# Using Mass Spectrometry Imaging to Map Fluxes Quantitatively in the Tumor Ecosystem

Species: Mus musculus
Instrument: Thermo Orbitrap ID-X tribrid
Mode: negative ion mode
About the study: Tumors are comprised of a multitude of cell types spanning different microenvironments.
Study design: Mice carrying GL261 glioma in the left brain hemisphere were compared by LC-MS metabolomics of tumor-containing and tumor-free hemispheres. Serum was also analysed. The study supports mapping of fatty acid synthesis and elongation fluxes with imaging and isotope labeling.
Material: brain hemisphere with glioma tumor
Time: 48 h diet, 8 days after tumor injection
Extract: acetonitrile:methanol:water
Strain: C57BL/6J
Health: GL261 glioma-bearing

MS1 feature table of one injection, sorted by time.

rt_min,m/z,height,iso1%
4.69,294.076,2.6e3,-
4.69,254.982,2.6e3,-
4.69,250.086,2.4e3,-
4.69,105.936,2.2e3,-
4.69,290.062,2.2e3,-
4.69,287.052,2.0e3,-
4.69,295.079,1.8e3,-
4.72,75.009,9.8e3,-
4.72,99.926,5.4e3,-
4.72,156.946,4.4e3,-
4.72,331.071,2.8e3,-
4.72,167.035,2.4e3,-
4.72,153.031,2.2e3,-
4.72,191.056,2.1e3,-
4.72,333.077,2.1e3,-
4.75,91.021,2.2e4,-
4.75,327.057,1.8e4,13
4.75,279.053,1.6e4,11
4.75,191.017,8.8e3,-
4.75,139.042,8.2e3,-
4.75,166.052,7.5e3,-
4.75,315.985,4.0e3,-
4.75,278.057,3.7e3,-
4.75,96.976,3.3e3,-
4.75,126.904,2.9e3,-
4.75,205.072,2.9e3,-
4.75,75.962,2.8e3,-
4.75,132.929,2.5e3,-
4.75,157.012,2.4e3,-
4.75,386.973,1.9e3,-
4.75,320.995,1.8e3,-
4.78,316.981,1.5e4,-
4.78,239.004,1.2e4,-
4.78,308.995,1.1e4,-
4.78,394.959,4.8e3,-
4.78,334.992,4.7e3,-
4.78,238.007,3.0e3,-
4.78,190.036,2.5e3,-
4.78,124.048,2.1e3,-
4.78,271.067,2.0e3,-
4.81,190.051,1.6e4,-
4.81,157.123,7.2e3,-
4.81,93.019,4.6e3,-
4.81,94.983,4.2e3,-
4.81,99.020,3.5e3,-
4.81,140.986,3.2e3,-
4.81,216.088,2.7e3,-
4.81,144.045,2.4e3,-
4.84,95.980,3.0e4,-
4.84,91.031,1.5e4,-
4.84,83.025,1.1e4,-
4.84,211.001,8.5e3,-
4.84,216.018,7.8e3,-
4.84,214.011,7.1e3,-
4.84,213.008,6.7e3,-
4.84,92.034,6.7e3,-
4.84,212.005,5.9e3,-
4.84,170.057,5.2e3,-
4.84,215.015,5.1e3,-
4.84,168.050,4.1e3,-
4.84,455.099,2.8e3,-
4.84,238.095,2.8e3,-
4.84,169.054,1.8e3,-
4.88,90.028,2.7e4,-
4.88,76.969,2.7e4,-
4.88,117.075,8.5e3,-
4.88,194.940,6.6e3,-
4.88,134.047,5.9e3,-
4.88,303.059,3.1e3,-
4.88,161.057,2.3e3,-
4.88,167.047,2.2e3,-
4.91,78.967,5.5e3,-
4.91,128.072,2.6e3,-
4.91,224.057,2.5e3,-
4.91,154.071,2.3e3,-
4.94,335.049,3.4e4,-
4.94,170.031,3.3e4,-
4.94,114.055,8.2e3,-
4.94,338.060,7.3e3,-
4.94,189.003,7.0e3,-
4.94,124.015,6.2e3,-
4.94,230.017,5.6e3,-
4.94,168.018,4.1e3,-
4.94,156.946,3.5e3,-
4.94,153.068,2.8e3,-
4.94,152.064,2.7e3,-
4.94,187.019,2.4e3,-
4.94,340.066,2.3e3,-
4.94,155.074,2.2e3,-
4.94,125.018,2.1e3,-
4.97,336.053,1.9e4,-
4.97,337.056,1.4e4,-
4.97,359.048,9.3e3,34
4.97,152.047,7.5e3,-
4.97,156.078,6.4e3,-
4.97,377.059,6.2e3,32
4.97,151.061,6.1e3,-
4.97,92.022,6.0e3,-
4.97,339.062,4.8e3,-
4.97,105.936,3.3e3,-
4.97,176.929,3.2e3,-
4.97,289.050,3.2e3,-
4.97,173.082,3.0e3,-
4.97,258.921,2.9e3,-
4.97,340.986,2.8e3,-
4.97,87.045,2.2e3,-
4.97,231.020,1.8e3,-
5.00,139.984,2.0e4,-
5.00,174.957,5.6e3,-
5.00,173.496,5.2e3,-
5.00,90.019,2.1e3,-
5.03,784.152,5.4e3,38
5.03,130.931,5.1e3,-
5.03,99.020,3.6e3,-
5.03,121.041,3.0e3,-
5.03,132.868,2.5e3,-
5.03,141.980,2.5e3,-
5.03,335.902,2.5e3,-
5.03,91.040,2.2e3,-
5.03,254.011,2.2e3,-
5.03,789.168,1.9e3,64
5.03,255.228,1.8e3,-
5.03,370.869,1.8e3,-
5.07,125.900,8.3e3,-
5.07,117.066,5.1e3,-
5.07,148.033,4.9e3,-
5.07,96.970,4.3e3,-
5.07,632.167,4.0e3,-
5.07,119.073,2.8e3,-
5.07,396.866,2.7e3,-
5.07,401.058,2.3e3,-
5.07,169.098,2.3e3,-
5.07,115.040,2.0e3,-
5.07,139.983,1.9e3,-
5.07,391.571,1.9e3,74
5.10,78.959,3.5e4,-
5.10,248.053,3.4e4,-
5.10,115.059,1.5e4,-
5.10,116.063,8.0e3,-
5.10,194.940,7.9e3,-
5.10,99.009,7.1e3,-
5.10,98.025,4.6e3,-
5.10,118.069,3.6e3,-
5.10,107.934,2.3e3,-
5.10,173.045,2.1e3,-
5.13,95.980,3.0e4,-
5.13,87.009,1.9e4,-
5.13,195.050,1.0e4,-
5.13,117.019,8.4e3,-
5.13,243.062,6.8e3,-
5.13,114.936,5.6e3,-
5.13,100.986,5.1e3,-
5.13,116.934,3.1e3,-
5.13,176.929,3.0e3,-
5.13,129.056,3.0e3,-
5.13,80.975,2.6e3,-
5.13,245.114,2.0e3,-
5.13,383.048,1.9e3,-
5.13,134.973,1.8e3,-
5.16,240.052,1.9e4,23
5.16,249.057,1.9e4,-
5.16,250.060,1.7e4,-
5.16,91.031,1.5e4,-
5.16,197.040,1.1e4,-
5.16,198.061,9.2e3,-
5.16,192.023,7.8e3,-
5.16,152.047,7.7e3,-
5.16,134.036,6.7e3,-
5.16,244.065,5.7e3,-
5.16,272.884,3.9e3,-
5.16,191.067,3.0e3,-
5.16,170.997,2.5e3,-
5.16,390.982,2.4e3,-
5.16,149.036,2.0e3,-
5.16,212.835,1.8e3,-
5.19,201.071,3.6e4,-
5.19,282.084,3.1e4,21
5.19,287.101,1.4e4,-
5.19,197.058,8.5e3,-
5.19,194.940,7.4e3,-
5.19,155.947,6.8e3,-
5.19,200.068,6.1e3,-
5.19,285.095,6.1e3,-
5.19,288.105,4.8e3,-
5.19,289.108,4.3e3,-
5.19,131.046,4.3e3,-
5.19,191.015,3.0e3,-
5.19,382.995,2.9e3,-
5.19,144.975,2.6e3,-
5.19,442.964,2.5e3,-
5.19,290.111,2.5e3,-
5.19,236.953,2.4e3,27
5.19,166.957,1.9e3,-
5.22,92.034,3.9e4,-
5.22,195.051,3.2e4,-
5.22,196.054,1.0e4,-
5.22,202.011,8.8e3,-
5.22,199.001,7.2e3,-
5.22,199.064,6.7e3,-
5.22,173.957,5.8e3,-
5.22,286.098,4.6e3,-
5.22,89.023,3.6e3,-
5.22,107.934,2.8e3,-
5.22,166.975,2.7e3,-
5.22,87.003,2.6e3,-
5.22,169.985,1.9e3,-
5.26,235.954,2.4e4,-
5.26,96.970,9.3e3,-
5.26,168.078,9.1e3,-
5.26,117.019,8.8e3,-
5.26,175.025,8.3e3,-
5.26,99.926,6.6e3,-
5.26,310.902,4.1e3,19
5.26,364.985,4.1e3,-
5.26,292.892,4.1e3,-
5.26,118.023,2.7e3,-
5.29,101.024,2.9e4,-
5.29,94.979,1.3e4,-
5.29,187.109,6.3e3,-
5.29,73.029,6.1e3,-
5.29,156.944,4.2e3,-
5.29,167.058,3.1e3,-
5.32,96.977,1.8e4,-
5.32,157.036,1.3e4,-
5.32,165.040,1.3e4,11
5.32,174.017,9.3e3,-
5.32,111.009,6.3e3,-
5.32,93.034,4.9e3,-
5.32,171.030,4.6e3,-
5.32,83.014,3.9e3,-
5.32,163.039,3.5e3,-
5.32,289.050,3.5e3,-
5.32,189.116,2.9e3,-
5.32,188.112,2.7e3,-
5.32,321.050,2.2e3,-
5.32,149.037,1.9e3,-
5.35,202.049,3.7e4,-
5.35,354.032,1.9e4,-
5.35,157.123,6.0e3,-
5.35,146.082,5.0e3,-
5.35,194.030,4.1e3,-
5.35,116.035,4.1e3,-
5.35,185.006,3.6e3,-
5.35,211.084,3.3e3,-
5.35,363.154,2.7e3,-
5.35,74.991,2.3e3,-
5.35,515.139,2.3e3,-
5.35,141.017,2.2e3,-
5.35,132.929,2.0e3,-
5.35,193.026,1.8e3,-
5.38,341.172,3.2e4,15
5.38,101.023,1.1e4,-
5.38,119.050,1.1e4,-
5.38,206.103,1.1e4,8
5.38,163.040,9.2e3,9
5.38,125.900,7.3e3,-
5.38,383.123,7.0e3,-
5.38,93.035,6.8e3,-
5.38,522.247,4.7e3,34
5.38,502.279,4.2e3,-
5.38,262.130,4.0e3,-
5.38,93.001,3.8e3,-
5.38,391.155,3.4e3,-
5.38,121.041,3.2e3,-
5.38,338.110,3.0e3,-
5.38,544.230,2.9e3,-
5.38,160.098,2.9e3,-
5.41,175.024,4.0e4,18
5.41,87.009,2.5e4,-
5.41,165.040,1.3e4,11
5.41,170.057,6.5e3,-
5.41,220.119,6.3e3,-
5.41,134.036,5.7e3,-
5.41,96.985,3.9e3,-
5.41,181.044,3.6e3,-
5.41,220.032,3.1e3,-
5.41,181.067,2.9e3,-
5.41,185.007,2.6e3,-
5.41,91.040,2.3e3,-
5.41,318.142,2.2e3,-
5.41,360.093,2.0e3,-
5.41,180.060,2.0e3,-
5.41,107.050,1.8e3,-
5.44,92.035,3.9e4,-
5.44,93.001,2.8e4,-
5.44,311.109,1.9e4,14
5.44,99.009,5.7e3,-
5.44,319.136,5.7e3,-
5.44,111.009,5.7e3,-
5.44,290.088,5.1e3,-
5.44,317.129,4.4e3,-
5.44,94.984,4.1e3,-
5.44,99.045,3.1e3,-
5.44,127.897,2.7e3,-
5.44,339.193,2.5e3,-
5.44,314.119,2.3e3,-
5.44,175.019,2.1e3,-
5.44,97.004,1.9e3,-
5.44,175.061,1.9e3,-
5.44,315.122,1.9e3,-
5.47,181.044,2.2e4,-
5.47,123.902,2.0e4,-
5.47,102.056,6.3e3,-
5.47,158.119,5.9e3,-
5.47,178.034,5.7e3,-
5.47,93.019,4.1e3,-
5.47,316.126,3.8e3,-
5.47,148.040,2.9e3,-
5.47,161.045,2.6e3,-
5.47,96.009,2.2e3,-
5.47,318.132,1.8e3,-
5.50,105.936,8.4e3,-
5.50,294.029,7.1e3,11
5.50,180.042,7.0e3,-
5.50,187.091,4.4e3,-
5.50,87.003,2.8e3,-
5.50,111.020,2.2e3,-
5.54,115.004,1.0e4,-
5.54,184.081,7.8e3,18
5.54,100.986,5.9e3,-
5.54,90.019,4.4e3,-
5.54,87.008,4.1e3,-
5.54,107.934,3.8e3,-
5.54,92.025,3.5e3,-
5.54,632.174,3.4e3,-
5.54,134.865,3.1e3,-
5.54,82.030,1.8e3,-
5.57,87.009,3.7e4,6
5.57,178.035,2.5e4,-
5.57,367.052,1.6e4,17
5.57,351.057,1.6e4,16
5.57,183.078,1.1e4,-
5.57,157.123,6.7e3,-
5.57,132.868,5.7e3,-
5.57,180.037,5.1e3,-
5.57,194.940,4.4e3,-
5.57,186.088,4.0e3,-
5.57,357.077,4.0e3,-
5.57,470.061,3.5e3,-
5.57,165.034,3.0e3,-
5.57,391.083,2.9e3,-
5.57,234.923,2.8e3,-
5.57,93.010,2.3e3,-
5.60,181.072,2.5e4,5
5.60,238.021,2.3e4,8
5.60,102.056,1.8e4,-
5.60,187.092,1.8e4,-
5.60,184.082,1.3e4,-
5.60,182.075,1.3e4,-
5.60,385.063,1.1e4,16
5.60,179.038,1.1e4,-
5.60,92.034,6.3e3,-
5.60,185.085,5.8e3,-
5.60,356.976,5.2e3,-
5.60,373.072,3.4e3,-
5.60,197.007,3.2e3,-
5.60,253.002,2.7e3,-
5.60,330.980,2.7e3,-
5.60,134.866,2.5e3,-
5.60,278.999,2.2e3,-
5.60,434.954,2.1e3,-
5.60,209.074,1.8e3,-
5.63,244.041,2.9e3,-
5.63,203.054,2.0e3,-
5.63,363.022,1.9e3,-
5.63,159.066,1.9e3,-
5.66,77.970,7.2e3,-
5.66,156.946,6.1e3,-
5.66,100.986,4.9e3,-
5.66,253.093,2.4e3,-
5.69,116.928,3.6e4,-
5.69,194.906,3.2e4,-
5.69,95.980,2.9e4,-
5.69,173.957,6.5e3,16
5.69,231.099,3.4e3,-
5.69,71.014,2.7e3,-
5.69,199.064,2.5e3,-
5.73,196.061,2.0e4,-
5.73,195.051,1.3e4,-
5.73,173.093,8.1e3,-
5.73,194.940,7.9e3,-
5.73,288.120,7.1e3,-
5.73,152.047,6.5e3,-
5.73,155.947,6.4e3,14
5.73,290.127,5.5e3,-
5.73,196.054,5.1e3,-
5.73,291.130,5.0e3,-
5.73,197.058,4.8e3,-
5.73,198.061,4.5e3,-
5.73,289.124,4.4e3,-
5.73,159.029,4.2e3,-
5.73,121.029,3.6e3,-
5.73,292.134,2.5e3,-
5.73,87.045,2.1e3,-
5.73,122.968,2.0e3,-
5.73,293.137,1.9e3,-
5.73,264.074,1.8e3,-
5.76,92.034,3.8e4,-
5.76,93.001,2.5e4,-
5.76,265.078,4.8e3,27
